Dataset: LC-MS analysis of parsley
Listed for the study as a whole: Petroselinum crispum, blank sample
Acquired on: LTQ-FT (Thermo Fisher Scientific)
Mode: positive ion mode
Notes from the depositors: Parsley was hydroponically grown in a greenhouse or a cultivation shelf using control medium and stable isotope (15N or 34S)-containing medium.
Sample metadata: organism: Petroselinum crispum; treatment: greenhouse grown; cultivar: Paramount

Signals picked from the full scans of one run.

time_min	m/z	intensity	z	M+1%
15.30	680.225	1.8e4	-	-
15.34	589.068	7.7e4	-	-
15.34	588.057	3.1e4	-	-
15.40	573.106	9.3e4	1	27
15.40	200.113	4.4e4	-	-
15.40	751.134	2.5e4	-	-
15.40	931.178	2.2e4	-	-
15.40	429.032	2.1e4	-	-
15.47	619.039	3.3e4	-	-
15.47	232.988	2.3e4	-	-
15.54	423.016	1.2e5	-	-
15.54	552.175	1.0e5	1	28
15.54	402.087	4.7e4	-	-
15.54	409.020	4.3e4	-	-
15.54	621.055	3.6e4	-	-
15.54	631.000	3.5e4	-	-
15.54	915.224	1.3e4	-	-
15.59	553.176	2.6e4	-	-
15.59	238.092	2.1e4	-	-
15.59	329.005	1.6e4	-	-
15.64	438.980	7.9e4	-	-
15.64	437.972	3.4e4	-	-
15.64	590.070	1.5e4	-	-
15.69	266.232	1.8e4	-	-
15.69	380.975	1.5e4	-	-
15.69	620.037	1.3e4	-	-
15.69	340.086	1.1e4	-	-
15.76	193.034	6.1e4	-	-
15.76	226.128	2.2e4	-	-
15.76	304.248	1.2e4	-	-
15.76	392.287	1.2e4	-	-
15.93	316.160	1.2e4	-	-
16.18	256.081	2.4e4	-	-
16.31	304.246	1.1e4	-	-
16.42	186.076	1.3e4	-	-
16.50	198.097	2.2e4	-	-
16.54	365.105	1.5e4	-	-
16.64	271.060	1.9e4	-	-
16.64	458.150	1.5e4	-	-
16.69	723.195	1.7e4	-	-
